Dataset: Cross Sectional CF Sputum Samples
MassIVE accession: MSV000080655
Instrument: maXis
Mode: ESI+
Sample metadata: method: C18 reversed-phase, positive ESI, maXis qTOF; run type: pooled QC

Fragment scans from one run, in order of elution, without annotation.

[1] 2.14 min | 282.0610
{"mz": [182.0365, 238.0672, 210.0744, 210.0352, 183.0401, 154.0365, 194.0394, 211.0693, 239.0716, 85.9121, 211.0368, 53.9153, 195.0483, 143.1810, 178.0123, 117.0379, 170.0341, 262.9717],
 "intensity": [100.0, 48.8, 32.4, 29.0, 11.3, 11.1, 9.5, 9.0, 7.8, 7.7, 7.7, 6.7, 6.3, 6.2, 6.2, 5.8, 5.7, 5.7]}

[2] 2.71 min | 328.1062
{"mz": [238.0688, 210.0348, 282.0616, 182.0372, 211.0744, 211.0360, 283.0627, 239.0717, 212.0874, 210.0720, 310.0936, 86.0744, 284.1237, 182.0647, 161.0683, 167.2174, 183.0467, 228.0455],
 "intensity": [100.0, 45.6, 44.6, 38.3, 30.5, 24.0, 18.5, 16.5, 16.2, 15.8, 15.6, 12.4, 12.2, 11.6, 11.5, 10.3, 9.8, 9.4]}

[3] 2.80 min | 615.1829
{"mz": [337.0923, 301.0599, 338.0992, 303.0644, 339.1594, 338.1606, 339.0943, 597.1561, 335.1732, 304.0447, 341.0769, 333.1526, 324.0362, 444.0057, 244.2072, 296.1307, 596.3333, 371.0583],
 "intensity": [100.0, 27.5, 22.4, 9.2, 8.0, 7.5, 7.2, 6.3, 4.9, 4.7, 4.7, 4.4, 4.2, 4.2, 4.1, 4.1, 4.1, 3.9]}

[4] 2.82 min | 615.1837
{"mz": [337.0917, 301.0595, 338.0995, 323.0439, 339.0991, 396.1497, 302.0617, 340.0901, 271.8403, 339.1582, 324.0319, 334.0968, 592.9644, 216.0715, 263.0589, 83.9438, 372.0894, 297.7101],
 "intensity": [100.0, 37.2, 20.2, 15.5, 11.3, 9.8, 7.3, 6.8, 6.5, 6.1, 6.0, 6.0, 6.0, 5.8, 5.6, 5.5, 5.5, 5.2]}

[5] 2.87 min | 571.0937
{"mz": [301.0588, 292.9972, 302.0586, 303.0611, 226.0104, 300.8569, 155.9889, 293.9886, 314.9705, 344.9810, 299.1696, 342.0763, 215.0089, 303.1115, 299.1249, 145.0308, 285.1802, 435.0576],
 "intensity": [100.0, 23.7, 18.8, 10.0, 8.9, 6.7, 6.2, 6.1, 6.0, 5.7, 5.3, 5.2, 5.1, 5.1, 5.0, 4.9, 4.9, 4.9]}

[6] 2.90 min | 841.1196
{"mz": [301.0587, 292.9989, 294.9969, 294.0025, 302.0611, 314.9792, 597.0070, 295.9972, 296.9960, 311.0106, 303.0531, 598.0083, 579.0066, 563.0341, 312.0170, 362.0645, 212.1383, 292.9406],
 "intensity": [100.0, 90.1, 35.7, 16.9, 16.1, 15.5, 12.6, 11.7, 7.8, 6.2, 5.7, 4.3, 4.2, 3.6, 3.3, 3.3, 3.2, 3.1]}

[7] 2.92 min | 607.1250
{"mz": [337.0931, 338.0966, 339.1003, 292.9965, 314.9838, 333.0002, 155.9815, 314.1983, 494.9919, 535.0598, 336.1566, 468.9207, 192.9039, 341.2238, 312.0067, 394.0197, 446.9428, 512.0179],
 "intensity": [100.0, 36.6, 18.2, 13.0, 11.5, 8.3, 7.9, 7.2, 6.9, 6.9, 6.7, 6.7, 6.4, 6.3, 6.1, 6.1, 6.0, 6.0]}

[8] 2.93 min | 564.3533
{"mz": [292.9972, 133.0566, 131.0396, 293.9975, 154.9848, 371.8629, 294.9908, 321.1502, 346.1402, 453.9126, 295.1325, 325.2209, 455.0823, 420.8696, 292.0939, 362.9994, 469.1416, 313.0153],
 "intensity": [100.0, 26.7, 18.5, 17.2, 16.4, 15.9, 15.3, 15.3, 14.3, 14.3, 14.0, 14.0, 14.0, 13.8, 13.5, 13.0, 12.7, 12.4]}

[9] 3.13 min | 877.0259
{"mz": [306.9892, 308.9876, 307.9914, 325.0032, 326.9960, 609.0012, 307.0341, 348.0235, 306.3509, 308.0332, 258.2571, 330.0032, 311.9787, 328.9552, 286.7671, 309.1164, 613.0120, 614.0707],
 "intensity": [100.0, 32.3, 15.1, 10.0, 5.2, 4.2, 3.9, 3.7, 3.2, 3.1, 2.8, 2.8, 2.7, 2.7, 2.7, 2.7, 2.7, 2.7]}

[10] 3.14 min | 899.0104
{"mz": [328.9702, 306.9863, 330.9684, 308.9882, 329.9755, 331.3408, 307.9887, 246.2277, 552.7137, 664.9790, 318.8707, 286.9994, 641.1512, 309.9874, 309.0202, 613.1449, 644.9371, 483.0610],
 "intensity": [100.0, 38.8, 30.6, 25.7, 17.5, 11.0, 10.9, 10.2, 9.6, 9.3, 9.1, 9.0, 8.7, 8.5, 8.4, 8.4, 8.4, 7.9]}

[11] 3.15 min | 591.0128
{"mz": [306.9903, 308.9865, 307.9933, 327.0007, 325.0029, 325.9998, 307.0439, 201.0742, 204.8954, 155.9906, 403.0128, 328.9708, 279.1392, 307.1380, 415.0987, 150.0276, 392.9238, 439.8771],
 "intensity": [100.0, 30.4, 12.0, 7.6, 4.7, 4.5, 3.8, 3.7, 3.6, 3.5, 3.4, 3.4, 3.3, 3.3, 3.2, 3.1, 3.0, 3.0]}

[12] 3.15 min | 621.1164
{"mz": [337.0939, 338.0978, 268.9082, 187.2167, 417.0979, 327.9229, 372.1893, 338.0476, 416.9396, 171.9843, 335.2426, 523.2213, 569.2545, 540.0110, 605.2507, 306.9917, 267.0368, 353.9476],
 "intensity": [100.0, 19.5, 13.6, 12.5, 11.2, 10.8, 10.8, 10.3, 10.1, 9.9, 9.9, 9.9, 9.9, 9.7, 9.7, 9.6, 9.4, 9.2]}

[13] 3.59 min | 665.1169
{"mz": [355.0341, 311.0668, 351.0335, 646.1194, 645.1011, 483.3061, 416.9071, 357.0249, 334.0525, 356.0672, 333.0569, 356.0332, 352.0352, 352.1396, 132.9840, 355.2728, 349.0289, 605.2751],
 "intensity": [100.0, 40.3, 27.9, 21.4, 18.5, 17.6, 16.4, 16.2, 15.8, 14.4, 14.0, 13.7, 13.5, 13.5, 13.3, 13.3, 12.8, 12.8]}

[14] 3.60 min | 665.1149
{"mz": [355.0325, 311.0718, 334.0437, 358.1150, 659.0790, 223.1661, 353.0786, 356.0714, 435.2196, 351.0064, 155.0567, 373.0685, 403.0566, 495.0586, 356.0367, 150.9764, 333.0579, 351.0305],
 "intensity": [100.0, 22.7, 18.4, 17.8, 16.4, 14.1, 13.1, 12.5, 12.5, 12.1, 11.2, 11.0, 10.8, 10.6, 10.4, 10.2, 10.0, 10.0]}

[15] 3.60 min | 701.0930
{"mz": [355.0341, 333.0502, 356.0374, 334.0493, 357.0280, 681.0786, 335.0500, 389.1851, 683.0887, 235.0915, 387.0272, 80.9105, 207.0954, 331.7826, 406.9774, 659.0997, 660.0856, 514.0806],
 "intensity": [100.0, 36.6, 16.6, 13.0, 12.2, 3.6, 2.5, 2.0, 2.0, 2.0, 2.0, 1.9, 1.9, 1.9, 1.9, 1.9, 1.9, 1.8]}

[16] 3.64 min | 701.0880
{"mz": [355.0345, 333.0514, 356.0260, 334.1295, 184.0580, 84.0094, 334.0519, 450.2439, 568.0784, 332.9640, 357.0961, 357.0263, 333.1091, 129.0692, 138.0927, 277.0969, 258.0814, 233.7581],
 "intensity": [100.0, 25.3, 19.2, 12.6, 11.9, 11.6, 11.3, 10.8, 10.3, 9.8, 9.5, 9.2, 9.0, 8.7, 8.7, 8.7, 8.4, 8.2]}

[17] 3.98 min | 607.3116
{"mz": [278.1747, 279.1761, 117.0407, 91.0219, 233.1091, 399.9253, 179.0563, 376.9535, 133.9878, 218.8566, 342.9004, 295.1394, 105.0377, 408.8320, 192.8073, 280.0433, 243.9866, 374.9515],
 "intensity": [100.0, 27.7, 23.0, 17.2, 14.3, 14.3, 12.6, 12.6, 12.0, 12.0, 12.0, 11.6, 11.4, 11.4, 11.2, 11.0, 10.8, 10.8]}

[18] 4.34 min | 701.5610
{"mz": [184.0506, 135.0996, 186.0623, 310.2887, 397.8452, 615.9297, 144.9831, 250.0958, 365.1809, 142.9837, 513.7968, 254.7960, 354.8608, 277.1467, 600.8327, 381.0433, 215.1024, 242.0746],
 "intensity": [100.0, 16.0, 15.1, 14.7, 14.7, 14.3, 12.8, 12.8, 12.8, 12.5, 12.5, 12.3, 12.3, 11.5, 11.5, 11.3, 11.0, 11.0]}

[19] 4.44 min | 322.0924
{"mz": [322.0908, 235.1156, 219.1036, 184.8030, 135.9790, 188.0470, 213.0919, 227.0795, 144.0554, 136.9872, 269.1131, 255.7358, 82.9046, 176.0387, 246.0154, 269.0511, 202.1551],
 "intensity": [100.0, 12.3, 12.1, 11.3, 10.9, 10.9, 10.9, 10.9, 10.7, 9.9, 9.4, 8.2, 7.4, 7.0, 5.7, 5.3, 5.1]}

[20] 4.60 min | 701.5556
{"mz": [184.0509, 264.2539, 339.2715, 124.9699, 185.0533, 482.7469, 407.0377, 520.4915, 85.0443, 235.1008, 574.2123, 247.0304, 375.9381, 282.2691, 503.4919, 359.0149, 637.0309, 134.9718],
 "intensity": [100.0, 21.2, 16.1, 8.8, 8.2, 8.0, 7.5, 7.5, 7.2, 7.2, 7.0, 6.8, 6.6, 6.5, 6.5, 6.4, 6.4, 6.2]}

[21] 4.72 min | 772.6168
{"mz": [184.0502, 772.6233, 458.9580, 612.8934, 185.0478, 439.0304, 275.0486, 294.1906, 732.5115, 204.0421, 263.0038, 253.1133, 304.9646, 408.3174, 361.0663, 654.0151, 338.9359, 464.9912],
 "intensity": [100.0, 13.3, 11.0, 10.5, 10.4, 10.4, 9.4, 9.1, 9.1, 9.0, 8.7, 8.3, 8.2, 8.2, 7.6, 7.6, 7.1, 7.1]}

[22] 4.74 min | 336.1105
{"mz": [336.1095, 308.0750, 268.0801, 269.0847, 334.0817, 309.0815, 184.0895, 213.0864, 276.0703, 294.0857, 295.0877, 299.0582, 298.0645, 292.0806, 316.0693, 317.0731, 286.0907, 286.0570],
 "intensity": [100.0, 10.7, 3.8, 3.0, 2.3, 2.1, 1.6, 1.0, 0.9, 0.8, 0.7, 0.7, 0.7, 0.7, 0.7, 0.7, 0.7, 0.6]}

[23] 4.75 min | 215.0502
{"mz": [212.0857, 184.0850, 185.0978, 120.9837, 171.0414, 170.0314, 155.0491, 189.0982, 171.0804, 194.0986, 102.9712, 131.9448, 168.0564, 161.0833],
 "intensity": [100.0, 38.5, 37.0, 30.8, 17.9, 15.7, 12.6, 12.6, 12.1, 12.1, 10.4, 10.2, 9.4, 8.7]}

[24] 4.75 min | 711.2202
{"mz": [416.0923, 336.1087, 398.0819, 337.1105, 417.0963, 399.0831, 314.1284, 418.1017, 338.1124, 276.0817, 400.0893, 434.1015, 711.2255, 268.0844, 370.0594, 315.1227, 399.3055, 313.2967],
 "intensity": [100.0, 52.0, 35.8, 27.0, 23.4, 6.8, 6.2, 5.9, 5.4, 4.0, 3.9, 3.3, 3.1, 3.0, 2.7, 2.7, 2.6, 2.5]}

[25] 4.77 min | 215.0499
{"mz": [212.0858, 184.0867, 213.0899, 81.0858, 157.0679, 160.0981, 183.8960, 190.0975, 185.0951, 198.1134, 131.0191, 201.0294, 167.0398, 187.0968, 154.0801, 189.0217, 168.0693, 129.0917],
 "intensity": [100.0, 53.1, 17.2, 16.3, 15.6, 15.6, 14.8, 14.8, 14.4, 13.9, 13.6, 13.2, 12.9, 12.2, 11.5, 11.5, 11.2, 10.5]}

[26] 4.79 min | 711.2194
{"mz": [416.0924, 398.0817, 417.0983, 336.1088, 711.2140, 337.1090, 399.0847, 314.1371, 268.0751, 418.0912, 398.1349, 338.1112, 388.0647, 397.2581, 258.0685, 420.0822, 256.8499, 184.0495],
 "intensity": [100.0, 48.4, 36.8, 29.9, 15.4, 14.5, 11.1, 8.4, 6.5, 6.3, 5.7, 4.7, 3.7, 3.5, 3.2, 3.2, 3.2, 3.1]}

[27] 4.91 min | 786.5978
{"mz": [184.0505, 185.0633, 120.0487, 65.9358, 337.1093, 643.7713, 498.2170, 336.1094, 606.7770, 87.9984, 337.0813, 567.2683, 595.0136, 143.0859, 595.0767, 140.1165, 164.1895, 492.8624],
 "intensity": [100.0, 13.6, 13.3, 12.2, 11.6, 11.4, 10.9, 10.6, 10.5, 10.3, 10.3, 10.3, 10.3, 10.1, 10.1, 10.0, 10.0, 9.8]}

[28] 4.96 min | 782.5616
{"mz": [184.0504, 336.1044, 146.9554, 185.0502, 165.0056, 780.5949, 128.0387, 573.3540, 650.9936, 95.0168, 364.7322, 528.2662, 351.1624, 366.9528, 88.0058, 135.0855, 315.1185, 664.4835],
 "intensity": [100.0, 33.8, 20.5, 15.9, 11.4, 11.0, 10.9, 10.5, 10.5, 10.3, 10.2, 10.2, 9.7, 9.7, 9.5, 9.5, 9.1, 9.1]}

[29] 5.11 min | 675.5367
{"mz": [184.0505, 185.0520, 184.0769, 463.1433, 293.9557, 96.8831, 514.4547, 186.0541, 326.2581, 647.2162, 46.9321, 124.9727, 146.9890, 393.2074, 86.0578, 124.0120, 436.1158, 560.1887],
 "intensity": [100.0, 11.5, 10.0, 9.8, 8.6, 8.0, 8.0, 7.9, 7.9, 7.7, 7.6, 7.6, 7.6, 7.6, 7.5, 7.2, 7.2, 7.2]}

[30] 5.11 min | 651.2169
{"mz": [337.0898, 338.0930, 336.1106, 86.0615, 93.0365, 277.1334, 207.9374, 150.0421, 211.0510, 92.9637, 334.0097, 107.0487, 601.0274, 317.1585, 417.9386, 631.2437, 340.0975, 411.0541],
 "intensity": [100.0, 45.0, 21.2, 20.8, 17.2, 15.6, 15.1, 14.5, 14.2, 13.5, 13.0, 12.4, 12.1, 11.9, 11.2, 11.2, 11.0, 10.7]}

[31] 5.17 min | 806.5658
{"mz": [184.0509, 146.9529, 185.0520, 84.0428, 522.2348, 175.0037, 104.0720, 415.1877, 624.5240, 593.8459, 624.4892, 676.9897, 124.9705, 210.0355, 259.0981, 626.5227, 499.8915, 134.9748],
 "intensity": [100.0, 26.8, 22.0, 15.0, 13.8, 13.4, 12.8, 12.6, 12.4, 12.2, 11.8, 11.6, 11.4, 11.4, 11.4, 11.4, 11.2, 11.0]}

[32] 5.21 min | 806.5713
{"mz": [184.0508, 806.5657, 749.5140, 87.0105, 360.1905, 175.1325, 186.0589, 547.0262, 258.8131, 196.8533, 542.9887, 155.0466, 213.0310, 284.1872, 168.0461, 146.9502, 304.9187, 82.9590],
 "intensity": [100.0, 20.6, 15.5, 13.2, 13.0, 12.5, 12.5, 12.5, 11.7, 11.4, 11.4, 11.2, 11.2, 11.2, 11.0, 10.5, 10.5, 10.3]}

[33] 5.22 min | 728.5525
{"mz": [184.0508, 339.2758, 146.9503, 361.2704, 185.0572, 682.4985, 666.4863, 337.2610, 587.5288, 337.0989, 181.0518, 588.5352, 133.0732, 267.2769, 390.3071, 390.2654, 79.0110, 461.2608],
 "intensity": [100.0, 39.2, 24.6, 23.0, 21.9, 20.3, 19.8, 18.9, 16.2, 15.7, 15.3, 15.3, 14.1, 14.1, 14.1, 13.7, 13.4, 13.0]}

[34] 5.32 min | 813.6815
{"mz": [184.0492, 207.9739, 124.9658, 629.5485, 185.0509, 627.5246, 433.0778, 363.9697, 376.3772, 380.2400, 440.0184, 550.3885, 756.5428, 800.6674, 505.2167, 204.0877, 274.8411, 810.6059],
 "intensity": [100.0, 29.2, 22.7, 21.4, 17.9, 14.8, 13.9, 12.5, 12.3, 12.3, 12.3, 12.3, 12.2, 12.2, 12.0, 11.1, 11.1, 10.9]}

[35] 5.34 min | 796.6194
{"mz": [184.0505, 168.0359, 605.5344, 796.6127, 168.0117, 735.5480, 337.0867, 366.1299, 794.5842, 559.4313, 194.9780, 514.4454, 793.4919, 185.0585, 589.5440, 722.5978, 285.0023, 793.5937],
 "intensity": [100.0, 28.1, 25.9, 25.4, 22.7, 22.3, 18.7, 18.7, 14.9, 14.6, 14.4, 14.4, 14.0, 13.7, 13.7, 13.5, 13.3, 12.8]}

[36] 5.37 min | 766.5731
{"mz": [184.0504, 129.0895, 378.0299, 577.5183, 95.0479, 194.9842, 247.0989, 186.0617, 319.2152, 554.4584, 127.9579, 199.1587, 351.1962, 264.2565, 680.7603, 367.1893, 563.5389, 372.1813],
 "intensity": [100.0, 17.1, 16.6, 15.9, 15.0, 14.6, 14.6, 14.1, 13.7, 13.4, 13.2, 13.2, 13.0, 12.8, 12.5, 12.3, 12.3, 12.1]}

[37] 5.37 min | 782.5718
{"mz": [184.0497, 723.5433, 664.4639, 146.9525, 722.5427, 722.5734, 337.0956, 723.4809, 641.5289, 451.1513, 307.2911, 722.5602, 600.4962, 639.4662, 167.9973, 295.2318, 389.2974, 423.0668],
 "intensity": [100.0, 12.0, 11.8, 11.3, 10.2, 9.9, 9.6, 9.5, 7.5, 7.3, 6.9, 6.9, 6.6, 6.6, 6.5, 6.3, 6.3, 6.0]}

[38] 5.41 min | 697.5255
{"mz": [184.0498, 264.2518, 265.2554, 520.5020, 337.2608, 514.4478, 503.4980, 282.2626, 252.2482, 433.2641, 155.8723, 264.3001, 184.0903, 682.5494, 231.2178, 248.8145, 638.0745, 211.1896],
 "intensity": [100.0, 71.1, 14.4, 13.4, 13.2, 10.1, 10.0, 8.8, 7.8, 7.4, 7.3, 7.3, 6.9, 6.9, 6.8, 6.7, 6.7, 6.5]}

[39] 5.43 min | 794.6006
{"mz": [184.0502, 606.5521, 605.5403, 366.1261, 794.5892, 603.5389, 607.5517, 185.0510, 194.9824, 146.9545, 120.0494, 138.0255, 127.0260, 184.0853, 520.4867, 146.9841, 98.8840, 287.2014],
 "intensity": [100.0, 23.8, 20.6, 18.8, 17.2, 14.1, 12.5, 11.4, 11.3, 9.1, 9.0, 9.0, 8.6, 7.8, 7.8, 7.7, 7.3, 7.3]}

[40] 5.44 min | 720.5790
{"mz": [184.0491, 718.5656, 337.0938, 472.7352, 146.9513, 111.0919, 337.2727, 364.2541, 219.1213, 424.8963, 529.1578, 166.9987, 540.4703, 120.9399, 167.0167, 653.0039, 496.3327, 441.2242],
 "intensity": [100.0, 13.6, 10.6, 10.3, 9.6, 9.5, 9.5, 9.5, 9.4, 9.4, 9.4, 9.1, 9.1, 8.8, 8.7, 8.7, 8.4, 8.3]}

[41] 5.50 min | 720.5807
{"mz": [184.0499, 540.4672, 541.4635, 664.4645, 121.0361, 185.0504, 199.1556, 337.0940, 164.9672, 109.0681, 167.1322, 179.0481, 198.8415, 560.8607, 680.4946, 99.0579, 294.7874, 422.1384],
 "intensity": [100.0, 25.6, 14.5, 13.7, 10.7, 10.0, 9.7, 9.6, 9.1, 9.0, 9.0, 9.0, 9.0, 9.0, 9.0, 8.8, 8.8, 8.5]}

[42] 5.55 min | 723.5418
{"mz": [184.0497, 540.4750, 664.4690, 542.4905, 364.2442, 337.2629, 361.2598, 101.0751, 266.2671, 583.5070, 429.1235, 214.1119, 490.2794, 541.4722, 548.3942, 129.0648, 339.2796, 682.4658],
 "intensity": [100.0, 35.0, 22.0, 20.5, 17.3, 14.9, 14.6, 12.5, 11.1, 10.6, 10.5, 10.0, 10.0, 10.0, 9.9, 9.7, 9.6, 9.6]}

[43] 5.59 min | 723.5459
{"mz": [184.0502, 723.5480, 146.9536, 664.4651, 361.2480, 720.5848, 542.4883, 541.4703, 681.4741, 337.2595, 185.0532, 120.0822, 201.1049, 361.3311, 666.4799, 315.8498, 363.2875, 86.0560],
 "intensity": [100.0, 22.6, 12.3, 11.6, 10.3, 10.3, 9.5, 9.2, 9.2, 8.6, 7.0, 6.6, 6.5, 6.5, 6.5, 6.2, 6.2, 6.1]}

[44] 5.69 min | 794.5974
{"mz": [184.0500, 794.5998, 605.5451, 606.5497, 735.5295, 186.0547, 95.0479, 339.2811, 603.5354, 733.4998, 185.9888, 736.5366, 608.5574, 413.2372, 649.5188, 146.9549, 185.0529, 605.6707],
 "intensity": [100.0, 23.8, 18.9, 10.1, 9.8, 7.7, 7.4, 7.2, 7.1, 5.5, 5.4, 5.4, 5.1, 5.1, 5.1, 4.9, 4.9, 4.8]}

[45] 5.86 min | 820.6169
{"mz": [184.0501, 763.5551, 725.5472, 759.5211, 820.6209, 185.0485, 104.0739, 274.0801, 762.5394, 352.1838, 761.5631, 726.5575, 64.0484, 95.8717, 666.4749, 86.0577, 806.5687, 138.0575],
 "intensity": [100.0, 19.7, 16.0, 9.3, 7.8, 7.1, 6.9, 6.8, 6.8, 6.6, 6.6, 6.5, 6.4, 6.0, 6.0, 5.8, 5.8, 5.7]}

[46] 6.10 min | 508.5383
{"mz": [508.5375, 256.2426, 270.2603, 104.0679, 109.0724, 163.8483, 459.3247, 138.1020, 253.0882, 172.1537, 282.2602, 365.1085, 430.8756, 437.2747, 479.1802, 184.0526, 281.0824, 241.2615],
 "intensity": [100.0, 23.3, 14.1, 12.4, 12.4, 11.5, 11.1, 10.7, 10.3, 9.6, 9.6, 9.0, 8.8, 8.6, 8.6, 8.5, 8.5, 8.3]}

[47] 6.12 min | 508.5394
{"mz": [508.5384, 256.2429, 88.0475, 263.2167, 339.2874, 284.2777, 184.0525, 480.5866, 257.2481, 123.0506, 278.9033, 385.7489, 256.2958, 135.0879, 273.8564, 264.2531, 506.5669, 362.1779],
 "intensity": [100.0, 27.7, 18.7, 13.1, 12.9, 12.0, 11.2, 11.0, 10.5, 9.7, 9.6, 8.6, 8.4, 8.2, 8.1, 7.7, 7.7, 7.5]}

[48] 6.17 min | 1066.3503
{"mz": [703.5688, 725.5535, 704.5734, 726.5630, 757.5409, 553.1531, 599.3470, 804.5366, 184.0475, 454.1923, 785.5616, 725.6415, 782.7521, 795.5795, 705.5688, 616.4523, 704.6524, 102.1174],
 "intensity": [100.0, 90.0, 62.2, 46.4, 26.7, 19.2, 18.1, 17.5, 16.4, 16.4, 16.1, 15.8, 15.3, 14.7, 14.2, 13.9, 13.9, 13.6]}

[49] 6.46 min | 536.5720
{"mz": [536.5727, 282.2636, 299.2915, 283.2686, 301.2983, 72.9887, 151.0886, 349.1090, 284.2800, 254.2247, 370.1664, 413.3179, 149.1058, 223.1896, 192.0652, 310.3022, 449.3497, 309.3190],
 "intensity": [100.0, 35.2, 11.0, 10.5, 7.3, 7.2, 7.1, 7.1, 6.6, 6.5, 6.4, 6.3, 6.2, 6.2, 6.1, 6.1, 6.1, 5.9]}

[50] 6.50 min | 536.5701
{"mz": [536.5741, 282.2632, 283.2672, 262.2307, 284.2852, 425.2325, 520.5734, 253.2372, 281.2766, 282.1232, 384.3174, 534.5431, 137.0269, 137.9968, 299.2929, 533.3459, 97.0279, 264.2559],
 "intensity": [100.0, 30.4, 23.6, 18.3, 17.0, 13.4, 13.2, 11.9, 11.9, 11.7, 11.5, 11.4, 11.2, 11.0, 10.8, 10.4, 10.3, 10.1]}

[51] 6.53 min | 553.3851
{"mz": [550.6252, 551.6276, 553.3807, 313.1682, 225.0298, 299.0505, 223.0470, 286.9998, 357.0603, 355.0552, 314.2165, 550.7546, 341.1987, 312.1500, 356.0504, 429.0831, 533.3881, 218.9776],
 "intensity": [100.0, 60.4, 45.1, 41.9, 40.9, 31.9, 28.9, 23.3, 22.6, 18.2, 16.1, 15.9, 15.3, 14.9, 14.7, 14.3, 14.3, 14.1]}

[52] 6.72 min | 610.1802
{"mz": [355.0576, 299.0466, 284.9912, 239.0746, 344.9657, 356.0610, 357.0543, 418.9866, 302.0410, 416.0283, 400.9679, 225.0274, 221.0654, 149.0185, 283.2514, 303.0042, 283.0180, 167.0310],
 "intensity": [100.0, 51.1, 43.5, 36.7, 27.0, 18.0, 18.0, 17.2, 15.1, 14.6, 13.4, 13.3, 13.1, 13.0, 13.0, 11.9, 11.7, 11.4]}

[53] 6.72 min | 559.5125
{"mz": [559.5094, 177.0640, 286.2288, 170.9844, 467.4900, 119.0494, 264.2533, 557.5288, 310.2921, 411.3000, 270.1385, 167.0426, 237.1383, 431.3298, 244.1483, 557.4959, 311.2804, 339.1999],
 "intensity": [100.0, 9.7, 9.4, 9.2, 9.2, 9.1, 9.1, 9.1, 8.9, 8.8, 8.2, 8.1, 8.1, 8.1, 7.9, 7.9, 7.6, 7.6]}

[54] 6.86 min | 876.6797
{"mz": [184.0501, 808.5709, 876.6834, 124.9669, 873.6232, 814.5519, 810.6011, 87.0031, 284.9854, 374.1666, 621.4546, 873.6700, 283.0154, 736.5310, 218.0896, 872.6492, 157.0949, 472.2686],
 "intensity": [100.0, 16.1, 15.6, 12.2, 11.7, 10.1, 8.7, 8.4, 8.4, 8.4, 8.2, 8.1, 7.9, 7.5, 7.3, 7.2, 7.1, 7.1]}

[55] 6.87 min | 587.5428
{"mz": [587.5421, 140.0575, 585.4499, 285.2202, 264.2497, 438.2600, 463.3935, 283.2393, 309.2979, 175.0087, 433.4539, 276.1872, 165.0669, 516.3855, 475.2996, 229.1784, 244.0547, 516.4261],
 "intensity": [100.0, 14.5, 13.9, 12.8, 12.2, 11.8, 11.8, 11.4, 11.4, 10.8, 10.4, 10.2, 10.0, 9.8, 9.6, 9.2, 9.2, 9.2]}

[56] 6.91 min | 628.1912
{"mz": [356.0618, 355.0595, 299.0457, 284.9924, 223.0452, 359.0130, 285.9988, 225.0251, 300.0522, 360.0213, 372.0959, 371.0926, 357.0566, 358.0503, 239.1300, 48.9041, 167.0296, 215.1223],
 "intensity": [100.0, 98.9, 76.1, 46.7, 43.5, 38.5, 36.1, 35.8, 34.2, 32.6, 31.8, 31.3, 26.5, 24.1, 22.3, 18.8, 18.0, 17.8]}

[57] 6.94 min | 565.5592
{"mz": [310.2961, 282.2659, 299.2963, 309.3098, 311.2990, 283.2721, 281.2757, 565.5611, 195.1164, 212.1294, 223.0054, 264.2852, 87.0068, 520.5681, 120.9705, 431.3333, 548.5909, 319.1899],
 "intensity": [100.0, 49.8, 20.4, 20.4, 18.1, 17.8, 17.3, 13.0, 11.9, 11.2, 10.1, 10.0, 9.8, 9.8, 9.6, 9.5, 9.5, 9.3]}

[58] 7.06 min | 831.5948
{"mz": [184.0506, 831.5904, 166.0721, 185.0541, 651.5364, 720.4626, 778.5348, 197.0713, 167.0684, 263.2139, 769.5830, 53.0584, 161.1214, 429.0623, 437.2128, 828.6823, 119.0581, 347.1807],
 "intensity": [100.0, 55.6, 46.0, 17.6, 16.5, 15.3, 14.2, 13.3, 13.1, 13.0, 12.8, 12.4, 12.4, 12.4, 12.4, 12.3, 12.1, 12.1]}

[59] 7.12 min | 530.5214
{"mz": [530.5261, 528.5428, 234.1413, 240.2128, 235.1493, 374.3591, 527.4218, 130.0696, 146.0912, 349.2207, 369.8417, 479.3282, 528.3993, 509.5469, 165.0595, 122.0359, 180.0901, 226.2296],
 "intensity": [100.0, 26.1, 16.0, 15.8, 14.9, 14.6, 14.6, 13.3, 13.3, 13.0, 12.6, 12.1, 12.1, 11.9, 11.4, 11.0, 11.0, 11.0]}

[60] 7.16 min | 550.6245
{"mz": [550.6235, 508.5435, 264.2516, 284.2816, 494.5618, 270.2641, 548.5851, 299.2630, 256.2454, 296.3297, 509.5387, 229.1971, 124.0609, 267.2710, 380.0314, 406.2883, 270.2997, 378.1889],
 "intensity": [100.0, 8.3, 8.2, 7.4, 7.4, 7.2, 7.0, 6.3, 5.5, 5.5, 5.5, 5.4, 5.2, 5.1, 5.1, 5.1, 4.9, 4.9]}

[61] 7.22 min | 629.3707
{"mz": [629.3707, 327.2418, 626.5135, 253.2468, 89.0220, 162.0213, 190.0376, 280.9828, 184.8657, 270.3121, 227.1130, 399.9857, 187.0890, 264.2537, 510.5175, 243.0005, 265.1011, 300.0477],
 "intensity": [100.0, 16.9, 15.7, 14.2, 13.6, 13.6, 13.6, 13.4, 12.5, 12.5, 11.9, 11.7, 11.5, 11.5, 11.5, 11.3, 11.3, 11.3]}

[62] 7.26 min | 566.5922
{"mz": [282.2629, 310.2977, 283.2683, 299.2900, 309.3154, 327.3257, 311.2973, 264.0303, 217.1424, 165.1029, 282.0498, 450.4759, 300.2892, 94.0328, 283.2999, 270.3051, 230.0704, 158.9406],
 "intensity": [100.0, 74.8, 44.8, 28.4, 24.1, 23.6, 17.6, 17.3, 16.7, 16.4, 15.3, 15.1, 14.9, 14.4, 13.7, 13.1, 12.4, 12.2]}
